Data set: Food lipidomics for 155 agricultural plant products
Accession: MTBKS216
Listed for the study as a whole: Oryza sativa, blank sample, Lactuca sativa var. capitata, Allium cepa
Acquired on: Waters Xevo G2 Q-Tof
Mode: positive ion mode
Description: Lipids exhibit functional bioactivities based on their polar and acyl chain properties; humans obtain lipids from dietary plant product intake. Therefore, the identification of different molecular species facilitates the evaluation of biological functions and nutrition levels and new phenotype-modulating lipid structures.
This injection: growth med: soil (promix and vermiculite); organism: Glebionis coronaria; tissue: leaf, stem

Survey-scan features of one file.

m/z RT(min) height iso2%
201.059 0.53 5.7e2 -
232.053 0.53 4.1e2 -
171.083 0.53 3.9e2 -
168.049 0.53 3.0e2 -
118.086 0.55 7.0e2 -
343.979 0.55 5.8e2 -
193.124 0.55 4.0e2 -
159.081 0.55 3.3e2 -
153.072 0.56 7.9e2 -
197.004 0.56 6.7e2 -
155.977 0.56 4.3e2 -
219.173 0.56 3.5e2 -
217.029 0.56 3.4e2 -
268.195 0.56 2.9e2 -
249.208 0.58 9.4e2 -
249.093 0.58 7.6e2 -
340.027 0.60 1.1e3 -
575.051 0.60 6.6e2 -
575.021 0.60 5.4e2 -
298.996 0.61 5.4e2 -
170.129 0.61 5.0e2 -
381.998 0.61 5.0e2 -
384.004 0.63 4.8e2 -
338.018 0.65 1.4e3 -
188.957 0.66 6.9e2 -
157.068 0.66 3.6e2 -
249.101 0.68 3.2e2 -
267.187 0.71 5.6e2 -
195.141 0.71 4.5e2 -
338.959 0.71 6.7e2 -
225.196 0.71 6.1e2 -
146.979 0.71 3.5e2 -
169.135 0.71 3.3e2 -
214.156 0.71 3.0e2 -
103.957 0.72 3.1e2 -
149.932 0.73 9.2e2 -
267.181 0.73 7.3e2 -
270.181 0.74 3.1e2 -
194.124 0.74 3.3e2 -
118.087 0.75 7.0e2 -
